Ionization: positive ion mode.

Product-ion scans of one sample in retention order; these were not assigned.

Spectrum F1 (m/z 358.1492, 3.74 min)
strong (>30%): 259.0958 277.1072 295.1168 305.1021 323.1130 323.1492 341.1237
medium (5-30%): 89.0597 103.0753 133.0859 185.0956 187.1107 189.0909 203.1057 215.1073 217.0857 217.1211 231.1012 233.1174 249.1116 259.1319 277.1428 287.0918 287.1280 305.1382 322.1295 340.1345 341.1589

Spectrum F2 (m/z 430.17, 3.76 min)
strong (>30%): 285.1114 303.1217 331.1168 349.1273 359.1111 359.1491 367.1381 377.1220 377.1606 395.1320 413.1440
medium (5-30%): 159.0802 215.1067 243.1001 257.1157 271.0957 275.1255 287.1272 289.1060 305.1375 313.1056 317.1023 321.1322 331.1531 333.1328 335.1118 349.1645 395.1710

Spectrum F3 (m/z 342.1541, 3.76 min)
strong (>30%): 80.0495 98.0599 261.1115 279.1223 282.1330 289.1063 307.1169 324.1083 324.1444 325.1270
medium (5-30%): 87.0441 125.0594 173.0957 187.1112 201.0901 210.1122 215.1058 217.1224 219.1016 233.1167 243.1008 278.1050 289.1420 296.1146 306.0981 306.1339 307.0800 307.1528

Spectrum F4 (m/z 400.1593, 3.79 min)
strong (>30%): 273.1124 301.1068 301.1431 319.1180 337.1289 347.1129 347.1500 365.1236 365.1609 383.1304
medium (5-30%): 141.0548 189.0910 227.1068 229.1219 231.1014 245.1160 255.1009 255.1372 257.1163 259.0963 275.1279 283.1009 283.1326 291.1229 319.1543 329.1020 329.1386 400.1591

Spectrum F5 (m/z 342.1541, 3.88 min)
strong (>30%): 80.0495 98.0599 261.1116 279.1225 282.1328 289.1066 307.1168 325.1269
medium (5-30%): 83.0491 87.0440 97.0646 111.0440 118.0651 125.0596 143.0699 158.0828 160.0753 184.0598 192.1014 210.1119 215.1065 233.1166 243.1011 250.1297 306.1341 307.1532 310.1526 324.1448

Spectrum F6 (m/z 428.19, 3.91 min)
strong (>30%): 283.1320 301.1064 301.1424 311.1269 329.1009 329.1375 347.1111 347.1486 357.1322 365.1220 375.1054 375.1435 393.1158 393.1549 411.1180 411.1759 428.1924
medium (5-30%): 203.1056 241.1212 255.1018 257.1171 273.1121 283.0966 285.1116 287.1268 319.1176 333.1328 365.1602

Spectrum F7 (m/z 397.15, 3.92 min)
strong (>30%): 161.0956 163.0748 173.0957 201.0905 203.1056 211.1111 215.1061 217.0859 225.1274 227.1066 241.1229 245.1167 269.1164 271.1322 273.1120 287.1266 297.1112 315.1220 315.1585 333.1337 343.1176 351.1444 361.1293 361.1735 362.1254 379.1385 380.1338 397.1485

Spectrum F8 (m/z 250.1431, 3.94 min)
strong (>30%): 250.1433
medium (5-30%): 101.0595 150.0910 204.1012 204.1376 232.0973 232.1323
weak (<5%): 83.0491 96.0805 119.0851 127.0752 155.0697 161.0958 162.0912 168.1016 173.0806 176.1067 186.0545 186.0912 190.0844 190.1213 204.0667 214.1546 218.1172 222.1121 232.0602 232.1524 232.1708

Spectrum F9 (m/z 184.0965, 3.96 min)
strong (>30%): 124.0755 184.0966
medium (5-30%): 110.0599 138.0911 166.0859 166.1224
weak (<5%): 95.0855 96.0806 121.0645 122.0963

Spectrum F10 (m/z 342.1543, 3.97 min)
strong (>30%): 87.0440 158.0724 159.0801 233.1170 243.1010 250.1294 261.1113 279.1222 282.9954 289.1064 307.1167 325.1271
medium (5-30%): 171.1162 173.0956 201.0904 204.0778 205.1221 208.1186 215.1062 217.1223 219.1012 256.1907 282.1337 289.1426 306.1347 307.1523 310.1514 324.1437

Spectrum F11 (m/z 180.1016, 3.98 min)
strong (>30%): 180.1016
medium (5-30%): 121.0646 135.0680 162.0903
weak (<5%): 84.0807 91.0539 93.0696 97.9913 110.0597 117.0569 120.0804 122.0961 124.0753 134.0596 134.0958 134.1048 135.0797 136.0750 138.0546 138.0912 148.0390 148.0757 152.0704 152.1063 153.0786 162.0536 163.0449 178.0857

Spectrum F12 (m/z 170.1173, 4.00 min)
strong (>30%): 79.0543 83.0855 97.1010 107.0854 124.1119 125.0959 135.0802 142.1225 170.1172
medium (5-30%): 81.0699 86.0600 93.0697 100.0755 100.1119 109.1010 111.0803 117.0696 152.1068 153.0907
weak (<5%): 82.0651 83.0491 84.0808 91.0541 152.0159

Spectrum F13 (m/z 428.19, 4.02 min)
strong (>30%): 301.1071 301.1427 311.1266 319.1164 329.1005 329.1376 347.1115 347.1489 357.1329 365.1193 375.1054 375.1436 393.1155 393.1548 411.1183 428.1909
medium (5-30%): 104.1070 184.0727 227.1070 229.1212 241.1228 257.1167 273.1118 283.1320 287.1270 339.1234 365.1664 411.1669

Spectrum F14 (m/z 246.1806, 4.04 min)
strong (>30%): 246.1813
medium (5-30%): 168.1380 186.1485 204.1591
weak (<5%): 81.0699 84.0443 98.0598 102.0548 107.0853 109.1010 123.1167 133.1010 140.1429 141.1271 151.1115 165.0908 169.0856 169.1219 183.1014 193.0857 210.1612 210.1833 211.0961 211.1437 228.0636 228.1705 229.1073 229.1548

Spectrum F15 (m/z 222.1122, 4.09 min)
strong (>30%): 194.1171 222.1127
medium (5-30%): 176.1061 177.0903 204.1015 204.1380
weak (<5%): 96.0792 105.0697 107.0841 121.0997 131.0843 133.0997 134.0596 136.0747 148.0751 148.1117 149.0958 162.1268 163.0860 176.0698 178.0851 178.1225 190.0856 190.1217 194.0804 204.0645 204.1568 205.0849

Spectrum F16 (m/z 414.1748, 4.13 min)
strong (>30%): 287.1270 315.1216 333.1323 343.1166 351.1429 361.1270 379.1379 397.1483 414.1789
medium (5-30%): 227.1059 229.1216 241.1217 269.1166 271.1325 273.1115 297.1108 297.1476 301.1060 305.1373 315.1582 319.1161 333.0951 333.1683 337.1277 343.1540 361.1654 379.0991 379.1759

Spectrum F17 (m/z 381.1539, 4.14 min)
strong (>30%): 215.1064 229.1221 253.1221 257.1165 271.1322 299.1268 317.1025 317.1382 327.1217 345.1334 363.1467 381.1549
medium (5-30%): 119.0854 157.1007 161.0963 173.0957 201.0905 211.1116 225.1269 243.1015 243.1369 255.1378 275.1277 289.1068 289.1431 335.1480 363.1022 364.1402

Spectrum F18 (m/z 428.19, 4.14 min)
strong (>30%): 283.1321 301.1062 301.1424 311.1272 329.1003 329.1374 347.1115 347.1487 357.1326 365.1188 375.1049 375.1436 393.1155 393.1546 411.1256 411.1740 428.1919
medium (5-30%): 215.1072 229.1219 239.1076 241.1212 245.1164 257.1167 269.1163 273.1117 287.1276 319.1163 365.1640

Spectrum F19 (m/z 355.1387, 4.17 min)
strong (>30%): 109.0646 119.0853 145.1009 157.1010 161.0959 171.1167 175.0747 185.0954 187.1115 189.0903 199.1117 203.1059 217.1219 227.1069 229.1226 231.1011 245.1164 273.1117 273.1474 291.1223 301.1064 309.1329 319.1171 319.1541 320.1156 337.1278 337.1656 355.1340

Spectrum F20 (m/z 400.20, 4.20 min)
strong (>30%): 273.1116 301.1062 301.1425 319.1171 319.1534 329.1376 337.1277 347.1114 347.1489 365.1222 365.1602 383.1292
medium (5-30%): 187.1112 189.0905 227.1073 229.1218 231.1009 255.1375 259.0966 259.1326 275.1269 283.1326 291.1219 305.1012 323.1114 329.1008 337.1644 383.1708

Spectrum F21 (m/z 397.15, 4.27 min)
strong (>30%): 83.0492 95.0489 119.0851 123.0802 171.1166 173.0959 199.1122 203.1069 215.1067 227.1069 241.1216 243.1379 245.1170 259.1328 269.1164 273.1116 287.1271 297.1111 297.1470 315.1218 315.1586 333.1328 343.1167 351.1449 361.1284 379.1380 380.1324 397.1443

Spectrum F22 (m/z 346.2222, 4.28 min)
strong (>30%): 102.0548 346.2255
medium (5-30%): 120.0654 311.1138 328.2121
weak (<5%): 81.0699 93.0698 95.0853 105.0697 107.0854 119.0854 121.1011 131.0853 133.1009 135.0803 145.1012 147.1166 159.1166 171.1165 175.1116 219.1014 237.1119 247.0964 265.1083 283.1175 293.1034 293.1396 311.1498

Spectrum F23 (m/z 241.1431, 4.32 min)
strong (>30%): 101.0232 123.1166 223.1326 241.1432
medium (5-30%): 85.0284 93.0698 95.0853 99.0439 107.0854 109.0647 121.0647 121.1011 123.0803 125.0959 135.0802 137.0960 139.1117 149.0959 163.0753 163.1117 165.0908 167.0701 177.0908 181.0857 181.1217 195.1014 205.1218 223.0990

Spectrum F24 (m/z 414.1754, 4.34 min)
strong (>30%): 287.1270 315.1214 333.1326 343.1166 351.1433 361.1271 361.1652 379.1381 397.1476
medium (5-30%): 135.0805 215.1061 227.1074 241.1229 245.1157 269.1168 271.1323 273.1113 289.1429 291.1225 297.1114 305.1375 315.1575 319.1167 333.1684 337.1284 343.1536 379.0995 379.1762

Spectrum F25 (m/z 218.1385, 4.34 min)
strong (>30%): 155.1065
medium (5-30%): 95.0854 97.0647 113.0959 115.0752 143.0701 201.1118
weak (<5%): 137.0959 183.1016

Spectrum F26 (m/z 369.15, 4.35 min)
strong (>30%): 93.0697 105.0698 109.0646 121.0648 123.0802 133.1011 147.0802 161.0960 171.1165 173.0960 175.0752 187.1116 189.0905 199.1120 203.1064 217.1219 227.1064 241.1219 245.1163 259.1327 269.1170 287.1272 305.1378 315.1220 333.1329 334.1319 351.1435 352.1412

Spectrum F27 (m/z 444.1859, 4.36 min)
strong (>30%): 299.1270 317.1377 327.1222 345.1326 363.1438 373.1271 381.1538 391.1379 409.1493 427.1631
medium (5-30%): 119.0855 135.0803 173.0957 189.0899 229.1222 241.1224 257.1163 271.1327 275.1275 285.1118 303.1213 331.1165 335.1485 345.1697 349.1276 363.1055 373.1660 391.1765

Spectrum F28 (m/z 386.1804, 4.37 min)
strong (>30%): 287.1269 305.1376 315.1219 323.1485 333.1326 351.1057 351.1434 369.1538
medium (5-30%): 199.1117 215.1064 217.1215 227.1067 241.1222 243.1374 245.1171 259.0955 259.1325 269.1164 273.1121 277.1095 277.1419 287.0913 291.1220 305.1010 323.1116 333.0954 333.1685 369.1158

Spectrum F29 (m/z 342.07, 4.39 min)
strong (>30%): 158.0725 159.0803 204.0780 282.9957
medium (5-30%): 144.0566 160.0880 198.9751 214.9700 236.9906 261.1117 264.9854 279.1223 289.1064 307.1170 324.1441 325.1278 342.0697
weak (<5%): 145.0644 173.0962 215.1062 233.1169 243.1013 247.0962 255.0012 261.1476 289.1427 307.1529 325.1640

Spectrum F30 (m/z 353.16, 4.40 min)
strong (>30%): 157.1011 159.1172 173.0959 177.0907 187.1116 201.0903 201.1271 215.1062 219.1012 229.0870 229.1217 243.1010 243.1371 261.1114 271.0967 271.1323 275.1284 289.1070 289.1430 299.1271 307.1177 307.1547 317.1016 317.1386 335.1132 335.1519 336.1457 353.1606

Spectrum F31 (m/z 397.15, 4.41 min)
strong (>30%): 109.0649 145.1014 157.1010 171.1164 173.0957 185.0962 187.1117 199.1116 203.1061 227.1072 229.1220 241.1221 243.1380 245.1165 259.1310 269.1167 273.1118 287.1274 315.1221 315.1586 333.1331 343.1190 343.1498 351.1437 361.1238 361.1693 362.1241 379.1353

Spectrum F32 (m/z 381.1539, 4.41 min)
strong (>30%): 257.1167 271.1324 299.1270 317.1392 335.1492 345.1338 363.1444 381.1553
medium (5-30%): 95.0490 109.0647 119.0853 145.1009 157.1013 173.0959 201.0907 215.1061 225.1272 229.1215 239.1067 253.1218 255.1370 275.1277 281.1170 289.1431 327.1222 345.1705 363.0994 364.1375

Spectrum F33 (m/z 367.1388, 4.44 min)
strong (>30%): 109.0647 119.0854 157.1010 171.1168 173.0963 187.1112 201.0907 213.1269 215.1066 229.1219 243.1010 243.1379 257.1168 261.1105 275.1273 285.1118 285.1481 303.1222 303.1582 313.1425 321.1342 331.1174 331.1544 349.1296 349.1674 367.1375
medium (5-30%): 159.1166 313.1063

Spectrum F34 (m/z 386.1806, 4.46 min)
strong (>30%): 259.1326 287.1273 305.1377 315.1216 323.1483 333.1327 351.1062 351.1437 369.1543
medium (5-30%): 159.1163 217.1220 227.1069 231.1377 241.1223 243.1372 245.1167 259.0960 269.1167 273.1123 277.1071 277.1427 291.1225 305.1012 315.1585 323.1116 333.0956 333.1691 369.1156

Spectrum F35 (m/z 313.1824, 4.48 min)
strong (>30%): 141.0367 249.1482 295.1729 313.1834
medium (5-30%): 81.0699 93.0698 95.0854 97.0106 105.0698 107.0855 109.1011 111.0263 113.0418 115.0576 119.0854 121.1010 123.1167 131.0852 133.1010 145.1010 157.0318 159.0472 159.1168 191.1061 201.1635 227.1096 235.1517 249.1120

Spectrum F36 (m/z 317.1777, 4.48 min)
strong (>30%): 317.1798
medium (5-30%): 81.0699 93.0697 95.0855 107.0853 109.0647 121.0646 121.1010 123.1165 135.0803 163.0749 165.0907 173.1323 205.0972 272.1496
weak (<5%): 83.0854 95.0492 97.0646 105.0698 109.1010 119.0855 131.0853 145.1011 177.0905 229.0874 271.1336 299.1343 299.1631

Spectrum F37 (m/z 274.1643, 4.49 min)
strong (>30%): 211.1327
medium (5-30%): 83.0855 111.0803 153.0908 169.1221 193.1220
weak (<5%): 85.0283 107.0853 109.1011 125.0960 151.1117 221.1171 239.1275

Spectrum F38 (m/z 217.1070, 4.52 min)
strong (>30%): 111.0439 155.0700 173.0806 217.1070
medium (5-30%): 83.0491 89.0596 101.0596 127.0752 129.0544 188.1536 199.0962
weak (<5%): 83.0855 85.0647 87.0440 89.0232

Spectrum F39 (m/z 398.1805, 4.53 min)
strong (>30%): 299.1270 317.1379 335.1486 345.1327 363.1436 381.1542
medium (5-30%): 157.1007 243.1375 253.1228 255.1382 257.1169 271.1324 273.1470 275.1270 289.1426 299.1632 303.1225 317.1010 317.1742 321.1319 327.1221 327.1587 335.1112 345.1699 363.1057 363.1805 380.1354 380.1739

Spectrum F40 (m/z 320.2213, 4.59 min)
strong (>30%): 320.2213
medium (5-30%): 110.0963 242.1899 260.2003 278.2107 302.2108
weak (<5%): 79.0543 81.0699 88.0392 91.0540 93.0697 94.0651 95.0853 96.0806 102.0547 105.0697 107.0854 109.1010 119.0853 123.0802 131.0854 133.1011 136.1119 138.0910 145.1011 152.1067 302.1398 302.1755

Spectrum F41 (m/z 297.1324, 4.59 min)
strong (>30%): 205.1220 233.1169 251.1271 279.1214 297.1311
medium (5-30%): 83.0491 93.0697 97.0647 107.0852 109.0646 123.0803 125.0594 135.0804 137.0596 145.1009 159.1166 163.1116 173.0959 177.0908 177.1271 187.1114 189.1271 191.1063 215.1066 219.1007 235.1320 261.1116 279.2422

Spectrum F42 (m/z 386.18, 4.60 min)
strong (>30%): 259.1324 287.1271 305.1375 323.1483 333.1327 351.1435 369.1539
medium (5-30%): 157.1013 171.1159 173.0958 187.1111 217.1222 231.1374 241.1227 243.1373 245.1163 269.1168 273.1117 277.1069 277.1429 291.1223 305.1013 315.1219 323.1113 333.0955 333.1689 351.1061 351.1804

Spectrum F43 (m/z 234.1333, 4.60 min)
strong (>30%): 155.0701 173.0807 217.1069
medium (5-30%): 111.0439 129.0543 188.1051 199.0962 216.1012
weak (<5%): 83.0492 89.0595 101.0594 123.0801 143.0699 174.0916 196.1326 202.1226 206.1179 216.0655 216.1360

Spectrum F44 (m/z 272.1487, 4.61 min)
strong (>30%): 90.0549 137.0959 165.0909 226.1435 254.1382
medium (5-30%): 95.0854 109.1010 139.0751 155.1065 182.0813 183.1013 191.1064 209.1171 219.1011 237.1121 255.1222 272.1464
weak (<5%): 93.0697 95.0490 107.0855 111.0438 119.0854 121.1008 123.0803 147.0806 149.0957 208.1328 240.1228

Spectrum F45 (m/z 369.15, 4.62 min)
strong (>30%): 83.0490 107.0852 157.1012 161.0960 173.0958 177.0908 187.1115 189.0913 203.1064 217.1222 227.1073 231.1016 231.1377 241.1221 245.1161 259.1323 269.1166 277.1411 287.1270 291.1225 305.1376 315.1214 333.1325 333.1700 334.1329 351.1449 352.1433 369.1512

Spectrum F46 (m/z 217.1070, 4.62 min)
strong (>30%): 111.0439 155.0701 173.0807 217.1069
medium (5-30%): 83.0492 89.0596 101.0596 129.0544 171.1163 188.1539 199.0961
weak (<5%): 83.0855 85.0648 91.0538 97.0645 100.0396 107.0850 112.0754 113.0592 127.0751 131.0853 143.0855 147.0800 157.1010 171.0796 175.1109 189.1276 198.9504

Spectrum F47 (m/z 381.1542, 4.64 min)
strong (>30%): 229.1225 271.1324 299.1268 317.1381 335.1479 345.1333 363.1440 381.1519
medium (5-30%): 107.0854 109.0647 157.1008 161.0958 171.1164 173.0960 183.1166 187.1114 201.1277 203.1063 211.1114 215.1068 225.1275 243.1379 253.1225 257.1170 275.1267 289.1428 299.1631 327.1222

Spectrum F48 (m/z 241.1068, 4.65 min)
strong (>30%): 181.0857
medium (5-30%): 135.0802 195.1013
weak (<5%): 107.0855 121.0646 139.0752 149.0959 163.0752 177.0909 205.1222 223.0966 223.1322 241.1055

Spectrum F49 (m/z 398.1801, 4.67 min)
strong (>30%): 299.1271 317.1381 335.1485 345.1330 363.1436 381.1544
medium (5-30%): 82.0653 171.1166 215.1069 229.1220 243.1371 253.1217 255.1378 257.1167 271.1325 273.1482 275.1276 285.1111 289.1432 301.1416 303.1224 317.1737 321.1306 327.1223 327.1591 345.1700 363.1060 363.1813

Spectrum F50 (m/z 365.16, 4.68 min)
strong (>30%): 255.1375 283.1328 301.1436 304.1900 319.1553 321.1807 329.1384 347.1520 348.1818 365.1609
medium (5-30%): 109.0644 145.1008 157.1008 171.1168 173.0958 199.1110 201.0906 213.1266 227.1066 241.1220 255.1006 259.1309 273.1491 281.1487 287.1286 301.1080 319.1178 347.1143

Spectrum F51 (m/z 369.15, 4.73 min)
strong (>30%): 95.0490 107.0852 109.0649 119.0854 145.1009 161.0957 171.1166 175.1122 187.1111 189.0907 203.1058 213.1269 217.1223 227.1065 231.1016 241.1223 245.1168 259.1321 269.1172 277.1432 287.1271 305.1380 315.1217 323.1487 333.1330 334.1340 351.1442 352.1416
